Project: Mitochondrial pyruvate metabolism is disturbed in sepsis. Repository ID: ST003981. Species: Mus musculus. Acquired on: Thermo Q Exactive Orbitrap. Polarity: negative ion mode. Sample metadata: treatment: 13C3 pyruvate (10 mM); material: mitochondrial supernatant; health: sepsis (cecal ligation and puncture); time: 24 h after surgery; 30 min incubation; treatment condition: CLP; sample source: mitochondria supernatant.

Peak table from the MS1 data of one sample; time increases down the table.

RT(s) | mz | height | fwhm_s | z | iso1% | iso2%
560 | 341.107 | 3.5e5 | 65 | - | - | -
560 | 96.970 | 7.1e6 | 57 | - | - | -
560 | 305.022 | 6.5e5 | 62 | - | - | -
561 | 143.021 | 4.2e5 | 66 | - | - | -
563 | 401.129 | 1.2e6 | 66 | - | - | -
564 | 232.118 | 3.7e5 | 69 | - | - | -
564 | 83.014 | 3.4e5 | 139 | - | - | -
565 | 105.047 | 5.1e5 | 6 | - | - | -
566 | 119.035 | 6.5e6 | 95 | 1 | 5 | -
566 | 117.056 | 6.1e6 | 68 | - | - | -
566 | 169.062 | 8.7e5 | 173 | - | - | -
566 | 125.024 | 6.5e5 | 32 | - | - | -
566 | 173.045 | 4.1e5 | 70 | - | - | -
567 | 242.872 | 3.8e5 | 63 | - | - | -
569 | 94.981 | 3.9e6 | 65 | - | - | -
569 | 111.009 | 1.2e6 | 592 | - | - | -
569 | 105.047 | 7.1e5 | 10 | - | - | -
569 | 199.058 | 6.8e5 | 51 | - | - | -
569 | 107.053 | 6.4e5 | 16 | - | - | -
569 | 237.870 | 6.4e5 | 64 | - | - | -
569 | 198.077 | 4.7e5 | 68 | - | - | -
570 | 256.118 | 5.7e5 | 68 | - | - | -
570 | 200.092 | 5.6e5 | 70 | - | - | -
571 | 86.061 | 6.7e5 | 68 | - | - | -
571 | 146.966 | 4.8e5 | 8 | - | - | -
572 | 139.038 | 1.1e6 | 58 | - | - | -
574 | 303.235 | 3.6e5 | 65 | - | - | -
575 | 158.893 | 5.7e5 | 70 | - | - | -
575 | 136.991 | 3.2e5 | 66 | - | - | -
576 | 154.996 | 5.8e5 | 65 | - | - | -
577 | 183.027 | 6.5e5 | 61 | - | - | -
577 | 105.047 | 4.5e5 | 4 | - | - | -
577 | 152.072 | 4.0e5 | 69 | - | - | -
578 | 162.893 | 1.6e6 | 69 | - | - | -
578 | 113.926 | 1.2e6 | 70 | - | - | -
578 | 160.893 | 1.0e6 | 69 | - | - | -
578 | 159.894 | 1.0e6 | 68 | - | - | -
578 | 198.905 | 4.9e5 | 70 | - | - | -
578 | 149.024 | 3.7e5 | 209 | - | - | -
578 | 173.104 | 3.7e5 | 68 | - | - | -
578 | 167.032 | 3.3e5 | 47 | - | - | -
578 | 206.906 | 3.2e5 | 71 | - | - | -
579 | 122.025 | 5.3e6 | 132 | - | - | -
579 | 114.934 | 2.2e6 | 71 | - | - | -
579 | 188.093 | 1.6e6 | 81 | - | - | -
579 | 145.062 | 1.2e6 | 72 | - | - | -
579 | 110.025 | 6.2e5 | 75 | - | - | -
579 | 185.006 | 5.2e5 | 63 | - | - | -
579 | 127.015 | 4.2e5 | 72 | - | - | -
580 | 204.903 | 7.0e5 | 73 | - | - | -
580 | 130.051 | 5.9e5 | 137 | - | - | -
580 | 144.967 | 5.2e5 | 51 | - | - | -
580 | 302.232 | 1.9e6 | 69 | - | - | -
580 | 240.870 | 9.7e5 | 64 | - | - | -
580 | 156.895 | 9.2e5 | 70 | - | - | -
580 | 236.870 | 3.7e5 | 62 | - | - | -
580 | 186.150 | 3.3e5 | 64 | - | - | -
581 | 201.904 | 4.8e5 | 69 | - | - | -
582 | 108.996 | 8.5e5 | 64 | - | - | -
582 | 164.895 | 5.9e5 | 73 | - | - | -
582 | 202.903 | 5.5e5 | 65 | - | - | -
582 | 146.966 | 4.9e5 | 11 | - | - | -
582 | 154.947 | 4.6e5 | 45 | - | - | -
582 | 258.134 | 4.3e5 | 69 | - | - | -
582 | 191.019 | 3.7e5 | 76 | - | - | -
582 | 186.046 | 3.6e5 | 63 | - | - | -
582 | 349.196 | 3.6e5 | 38 | - | - | -
582 | 169.050 | 5.4e5 | 73 | - | - | -
583 | 75.009 | 9.3e6 | 185 | 1 | 3 | -
583 | 105.019 | 8.6e5 | 163 | - | - | -
583 | 92.975 | 4.7e5 | 68 | - | - | -
583 | 201.957 | 4.1e5 | 77 | - | - | -
584 | 234.871 | 5.4e5 | 64 | - | - | -
585 | 274.129 | 8.1e5 | 64 | - | - | -
585 | 251.014 | 6.9e5 | 53 | - | - | -
585 | 147.030 | 6.1e5 | 42 | - | - | -
586 | 99.009 | 1.8e6 | 99 | - | - | -
586 | 213.038 | 1.3e6 | 54 | - | - | -
586 | 118.933 | 3.2e5 | 71 | - | - | -
586 | 143.991 | 1.9e6 | 58 | - | - | -
586 | 238.869 | 6.8e5 | 64 | - | - | -
588 | 169.012 | 5.0e6 | 58 | 1 | 6 | 4
588 | 169.017 | 8.2e5 | 66 | - | - | -
589 | 155.002 | 1.2e7 | 13 | - | - | -
589 | 172.958 | 2.1e6 | 60 | - | - | -
589 | 171.986 | 1.4e6 | 39 | - | - | -
589 | 161.914 | 1.1e6 | 52 | - | - | -
589 | 239.871 | 4.0e5 | 65 | - | - | -
589 | 324.176 | 3.7e5 | 37 | - | - | -
589 | 171.030 | 1.1e6 | 67 | - | - | -
590 | 230.175 | 3.9e5 | 54 | - | - | -
591 | 90.019 | 1.2e7 | 4 | - | - | -
591 | 161.894 | 5.8e5 | 71 | - | - | -
591 | 128.950 | 5.3e5 | 75 | - | - | -
592 | 197.006 | 1.3e6 | 38 | - | - | -
593 | 101.934 | 7.7e5 | 67 | - | - | -
593 | 117.919 | 7.4e5 | 68 | - | - | -
593 | 182.996 | 4.3e5 | 49 | - | - | -
593 | 232.978 | 4.0e5 | 45 | - | - | -
593 | 390.230 | 3.5e5 | 27 | - | - | -
594 | 131.944 | 1.2e6 | 72 | - | - | -
594 | 214.181 | 9.9e5 | 42 | - | - | -
594 | 103.031 | 4.9e5 | 12 | - | - | -
594 | 269.087 | 3.5e5 | 65 | - | - | -
597 | 141.019 | 4.6e5 | 4 | - | - | -
599 | 164.002 | 6.6e5 | 14 | - | - | -
599 | 115.922 | 6.1e5 | 2 | - | - | -
599 | 282.019 | 3.8e5 | 8 | - | - | -
600 | 200.016 | 6.4e6 | 11 | - | - | -
600 | 216.047 | 2.3e6 | 10 | - | - | -
600 | 188.017 | 8.9e5 | 36 | - | - | -
600 | 170.043 | 6.0e5 | 10 | - | - | -
600 | 158.006 | 5.1e5 | 9 | - | - | -
600 | 149.974 | 3.8e5 | 12 | - | - | -
600 | 348.980 | 3.5e5 | 9 | - | - | -
600 | 254.024 | 1.1e6 | 11 | - | - | -
600 | 377.227 | 7.2e5 | 12 | - | - | -
600 | 186.001 | 4.6e5 | 13 | - | - | -
600 | 202.032 | 3.7e5 | 9 | - | - | -
601 | 285.029 | 1.1e6 | 11 | - | - | -
601 | 147.977 | 1.0e6 | 15 | - | - | -
601 | 325.187 | 3.7e5 | 14 | - | - | -
601 | 313.023 | 5.3e5 | 10 | - | - | -
602 | 349.231 | 8.2e5 | 16 | - | - | -
602 | 209.977 | 7.9e5 | 24 | - | - | -
602 | 267.975 | 6.5e5 | 16 | - | - | -
602 | 232.030 | 5.6e5 | 14 | - | - | -
603 | 365.154 | 7.5e5 | 16 | - | - | -
604 | 248.007 | 4.9e5 | 13 | - | - | -
604 | 279.012 | 3.5e5 | 13 | - | - | -
605 | 265.980 | 1.7e6 | 17 | - | - | -
605 | 144.027 | 3.5e5 | 18 | - | - | -
605 | 266.978 | 1.1e6 | 16 | - | - | -
605 | 432.134 | 7.1e5 | 21 | - | - | -
605 | 205.959 | 5.1e5 | 21 | - | - | -
606 | 252.071 | 3.6e5 | 34 | - | - | -
607 | 380.237 | 7.5e6 | 29 | 1 | 13 | -
607 | 204.087 | 3.6e6 | 28 | - | - | -
607 | 202.023 | 3.5e6 | 30 | - | - | -
607 | 316.033 | 3.3e6 | 31 | - | - | -
607 | 186.006 | 2.4e6 | 39 | - | - | -
607 | 296.984 | 1.7e6 | 27 | - | - | -
607 | 327.989 | 1.2e6 | 24 | - | - | -
607 | 297.982 | 1.2e6 | 29 | - | - | -
607 | 187.995 | 8.7e5 | 36 | - | - | -
607 | 364.241 | 7.6e5 | 29 | - | - | -
607 | 298.980 | 6.5e5 | 19 | - | - | -
607 | 270.081 | 6.2e5 | 35 | - | - | -
607 | 432.269 | 6.1e5 | 29 | - | - | -
607 | 329.984 | 4.6e5 | 21 | - | - | -
607 | 379.233 | 4.2e5 | 27 | - | - | -
607 | 263.034 | 4.0e5 | 30 | - | - | -
607 | 408.305 | 3.5e5 | 11 | - | - | -
607 | 347.143 | 3.3e5 | 40 | - | - | -
608 | 184.007 | 3.9e5 | 167 | - | - | -
609 | 147.030 | 4.2e5 | 2 | - | - | -
610 | 328.987 | 1.1e6 | 25 | - | - | -
610 | 205.031 | 6.9e5 | 31 | - | - | -
611 | 204.967 | 4.9e5 | 27 | - | - | -
611 | 235.908 | 3.4e5 | 30 | - | - | -
612 | 398.248 | 3.6e5 | 24 | - | - | -
612 | 221.037 | 3.5e5 | 26 | - | - | -
612 | 116.929 | 9.6e6 | 5 | - | - | -
614 | 108.029 | 8.9e6 | 9 | - | - | -
615 | 203.022 | 3.4e5 | 28 | - | - | -
616 | 134.895 | 4.6e5 | 23 | - | - | -
617 | 108.029 | 1.1e7 | 3 | - | - | -
617 | 119.035 | 5.0e6 | 9 | - | - | -
617 | 92.023 | 4.3e6 | 26 | - | - | -
617 | 181.045 | 2.8e6 | 19 | - | - | -
617 | 122.045 | 2.8e6 | 25 | - | - | -
617 | 199.055 | 2.3e6 | 16 | - | - | -
617 | 189.944 | 6.1e5 | 22 | - | - | -
617 | 217.065 | 5.1e5 | 14 | - | - | -
617 | 147.030 | 5.0e5 | 5 | - | - | -
617 | 231.081 | 4.7e5 | 15 | - | - | -
617 | 163.004 | 4.4e5 | 17 | - | - | -
617 | 294.039 | 4.3e5 | 24 | - | - | -
617 | 310.016 | 3.2e5 | 24 | - | - | -
621 | 146.966 | 1.8e6 | 22 | - | - | -
621 | 428.237 | 4.0e5 | 29 | - | - | -
624 | 265.139 | 1.1e6 | 37 | - | - | -
624 | 219.000 | 9.3e5 | 31 | - | - | -
625 | 249.144 | 6.0e5 | 36 | - | - | -
627 | 119.035 | 5.0e6 | 6 | - | - | -
628 | 147.030 | 4.7e5 | 10 | - | - | -
629 | 138.067 | 9.8e5 | 16 | - | - | -
629 | 352.206 | 8.1e5 | 40 | 1 | 17 | -
629 | 283.263 | 3.5e5 | 213 | - | - | -
629 | 174.996 | 3.9e6 | 43 | - | - | -
629 | 349.159 | 4.8e5 | 39 | - | - | -
630 | 285.029 | 8.6e5 | 14 | - | - | -
631 | 89.016 | 6.4e6 | 6 | - | - | -
632 | 188.017 | 6.9e5 | 35 | - | - | -
632 | 377.227 | 4.8e5 | 14 | - | - | -
632 | 313.023 | 4.6e5 | 11 | - | - | -
633 | 421.235 | 5.3e5 | 13 | - | - | -
633 | 214.032 | 3.6e5 | 12 | - | - | -
634 | 172.022 | 1.2e7 | 17 | - | - | -
634 | 200.016 | 6.2e6 | 14 | - | - | -
